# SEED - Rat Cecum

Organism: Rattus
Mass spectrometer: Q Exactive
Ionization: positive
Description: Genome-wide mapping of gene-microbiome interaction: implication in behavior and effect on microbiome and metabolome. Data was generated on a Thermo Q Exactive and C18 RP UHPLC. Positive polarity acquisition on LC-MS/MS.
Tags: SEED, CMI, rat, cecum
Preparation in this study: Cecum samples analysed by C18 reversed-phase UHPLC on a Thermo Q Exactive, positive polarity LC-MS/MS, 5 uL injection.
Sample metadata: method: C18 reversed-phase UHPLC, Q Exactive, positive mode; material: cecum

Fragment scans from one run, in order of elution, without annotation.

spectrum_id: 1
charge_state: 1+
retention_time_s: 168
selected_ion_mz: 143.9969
m/z       height
===================
56.9653   0.02
60.9580   0.03
60.9868   0.03
62.9294   0.03
78.9973   0.03
84.9597   1.00
97.0075   0.28
102.0129  0.08
102.9700  0.19
103.9558  0.03
117.0699  0.03
120.0235  0.79
120.9812  0.04
121.9660  0.26
122.0191  0.98
//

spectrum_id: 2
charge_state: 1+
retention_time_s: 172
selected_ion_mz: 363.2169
m/z       height
===================
85.0649   1.00
95.0858   0.15
143.0855  0.12
145.1011  0.79
183.1175  0.11
197.1325  0.13
199.1477  0.54
201.1629  0.42
207.1163  0.11
223.1476  0.10
239.1791  0.45
245.1545  0.14
263.1776  0.24
267.1747  0.10
281.1890  0.66
285.1856  0.30
299.2007  0.58
309.1860  0.28
317.2102  0.88
327.1948  0.42
345.2065  0.74
363.2142  0.52
//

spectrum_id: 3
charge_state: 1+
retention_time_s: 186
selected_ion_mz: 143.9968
m/z       height
===================
60.9581   0.04
62.9294   0.04
78.9972   0.03
84.9597   0.91
97.0076   0.27
102.0129  0.08
102.9702  0.14
104.0083  0.02
116.0495  0.02
120.0235  0.61
121.9661  0.33
122.0191  1.00
//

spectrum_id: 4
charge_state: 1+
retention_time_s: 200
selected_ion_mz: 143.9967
m/z       height
===================
60.9581   0.02
60.9869   0.04
62.9294   0.07
78.9972   0.04
84.9598   0.81
97.0076   0.24
102.0130  0.07
102.9704  0.12
103.9556  0.03
117.0697  0.03
120.0236  0.62
120.9808  0.03
121.9660  0.34
122.0192  1.00
//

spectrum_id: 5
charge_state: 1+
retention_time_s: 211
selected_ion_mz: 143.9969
m/z       height
===================
56.9653   0.02
60.9580   0.08
60.9869   0.03
62.9294   0.09
78.9974   0.04
79.0179   0.04
84.9598   0.91
97.0075   0.23
102.0129  0.08
102.9702  0.10
103.9552  0.04
104.0086  0.03
120.0235  0.78
121.9661  0.43
122.0191  1.00
124.0236  0.02
//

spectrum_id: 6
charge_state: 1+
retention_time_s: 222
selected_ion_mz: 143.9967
m/z       height
===================
60.9582   0.04
60.9870   0.03
62.9296   0.10
78.9975   0.08
79.0181   0.03
84.9598   0.69
97.0077   0.24
102.0132  0.03
102.9708  0.11
103.0541  0.03
103.9559  0.07
117.0706  0.02
120.0236  0.58
120.9813  0.03
121.9661  0.42
122.0192  1.00
128.0618  0.02
//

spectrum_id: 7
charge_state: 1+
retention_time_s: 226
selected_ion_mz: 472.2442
m/z       height
===================
180.1018  1.00
181.1047  0.05
303.1692  0.32
347.1608  0.35
//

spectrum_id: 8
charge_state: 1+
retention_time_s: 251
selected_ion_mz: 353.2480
m/z       height
===================
55.0545   0.05
84.8881   0.05
93.9911   0.07
97.8539   0.05
131.0852  0.08
157.1010  0.13
159.1169  0.12
205.9267  0.06
211.1478  0.08
211.9475  0.06
239.1822  0.05
353.2495  1.00
//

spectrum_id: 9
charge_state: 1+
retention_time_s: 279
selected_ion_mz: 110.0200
m/z       height
===================
67.0546   0.15
69.0450   0.03
70.0647   0.02
72.9374   0.03
77.9989   0.14
81.0700   0.05
83.0604   0.03
86.0065   0.02
87.0040   1.00
90.9471   0.02
93.0448   0.02
96.0092   0.13
//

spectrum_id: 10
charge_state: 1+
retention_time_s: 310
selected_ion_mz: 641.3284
m/z       height
===================
102.0185  0.02
173.8890  0.02
212.0654  0.31
224.0659  1.00
225.0710  0.03
225.9322  0.02
276.0818  0.03
302.7814  0.03
315.1683  0.18
337.1492  0.49
338.1532  0.05
349.1501  0.10
630.6000  0.02
//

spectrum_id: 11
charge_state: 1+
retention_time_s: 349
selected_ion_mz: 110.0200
m/z       height
===================
67.0545   0.13
69.0450   0.03
72.9373   0.04
77.9989   0.11
81.0701   0.05
87.0040   1.00
90.9479   0.03
96.0092   0.11
//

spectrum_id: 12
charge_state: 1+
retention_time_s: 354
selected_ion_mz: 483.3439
m/z       height
===================
53.0170   0.02
84.1196   0.03
86.0969   0.03
140.8853  0.03
184.0721  0.11
423.1874  0.04
483.3449  1.00
//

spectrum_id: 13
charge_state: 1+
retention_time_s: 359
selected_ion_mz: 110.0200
m/z       height
===================
67.0546   0.07
69.0451   0.03
72.9373   0.03
77.9989   0.12
86.0064   0.03
87.0041   1.00
96.0092   0.09
//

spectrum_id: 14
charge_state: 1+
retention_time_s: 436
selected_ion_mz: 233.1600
m/z       height
===================
52.0587   0.20
174.1276  1.00
//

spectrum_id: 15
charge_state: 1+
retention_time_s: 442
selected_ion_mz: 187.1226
m/z       height
===================
63.9417   0.02
83.0855   0.02
88.0217   0.14
122.9643  0.04
187.1224  1.00
//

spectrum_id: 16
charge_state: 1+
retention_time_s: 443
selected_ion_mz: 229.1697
m/z       height
===================
90.0795   0.02
229.1696  1.00
//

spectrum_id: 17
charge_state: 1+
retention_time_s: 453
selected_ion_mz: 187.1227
m/z       height
===================
51.0082   0.01
66.0618   0.01
67.8800   0.01
83.0856   0.03
88.0214   0.09
96.9883   0.01
122.9643  0.04
142.0332  0.02
187.1225  1.00
//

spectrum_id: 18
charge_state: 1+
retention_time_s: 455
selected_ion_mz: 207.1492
m/z       height
===================
58.9619   0.03
80.9480   0.03
84.9597   0.54
89.0084   0.03
102.9702  0.05
115.9639  1.00
125.9860  0.06
133.9748  0.30
143.9968  0.06
148.1119  0.08
149.0593  0.07
156.9899  0.04
184.0015  0.04
207.1488  0.58
//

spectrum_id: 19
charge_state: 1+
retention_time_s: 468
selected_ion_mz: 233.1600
m/z       height
===================
143.8466  0.18
148.1120  0.80
162.1275  0.29
174.1273  1.00
//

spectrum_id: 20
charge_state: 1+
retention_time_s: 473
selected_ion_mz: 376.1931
m/z       height
===================
72.9374   0.03
237.0580  0.03
331.1342  0.07
333.1502  0.15
335.1663  1.00
336.1687  0.11
//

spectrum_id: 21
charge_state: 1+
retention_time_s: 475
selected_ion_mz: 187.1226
m/z       height
===================
83.0855   0.02
87.1068   0.01
88.0216   0.12
122.9642  0.06
145.9802  0.02
146.8280  0.01
187.1224  1.00
//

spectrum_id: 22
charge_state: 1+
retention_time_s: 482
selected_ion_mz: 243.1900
m/z       height
===================
50.0090   0.03
68.9138   0.04
70.0642   0.04
113.9196  0.04
165.1782  0.04
207.9074  0.05
243.1862  1.00
//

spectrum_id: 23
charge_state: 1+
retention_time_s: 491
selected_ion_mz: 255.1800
m/z       height
===================
54.9218   0.69
88.9458   0.79
164.1773  0.86
198.0950  1.00
//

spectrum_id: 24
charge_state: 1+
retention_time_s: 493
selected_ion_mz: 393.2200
m/z       height
===================
63.0726   0.03
72.9376   0.03
103.0346  0.03
190.8966  0.03
248.8554  0.03
307.1363  0.15
309.1502  0.35
311.1661  0.20
327.1635  0.15
329.1768  1.00
330.1812  0.13
347.1878  0.40
348.1933  0.04
//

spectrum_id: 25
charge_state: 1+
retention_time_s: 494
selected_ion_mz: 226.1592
m/z       height
===================
90.9768   0.37
91.0546   0.05
137.8305  0.04
226.1592  1.00
//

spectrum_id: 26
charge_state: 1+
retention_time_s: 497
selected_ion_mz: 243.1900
m/z       height
===================
68.9812   0.77
184.8911  1.00
189.8143  0.76
223.8427  0.91
//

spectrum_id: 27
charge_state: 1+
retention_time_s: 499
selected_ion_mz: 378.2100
m/z       height
===================
72.9373   0.08
138.8375  0.02
144.9586  0.03
331.1360  0.02
333.1501  0.11
335.1666  0.37
336.1715  0.03
337.1823  1.00
338.1857  0.11
355.1928  0.62
356.1966  0.10
378.2072  0.03
//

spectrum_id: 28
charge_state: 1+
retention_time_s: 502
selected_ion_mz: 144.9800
m/z       height
===================
62.9294   0.18
103.9555  0.13
121.9661  1.00
144.9821  0.04
//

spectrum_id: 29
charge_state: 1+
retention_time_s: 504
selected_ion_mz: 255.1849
m/z       height
===================
93.9994   0.05
227.1639  0.05
255.1858  1.00
//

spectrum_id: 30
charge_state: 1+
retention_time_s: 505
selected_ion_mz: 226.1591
m/z       height
===================
90.9766   0.31
184.8884  0.04
198.0323  0.03
226.1592  1.00
//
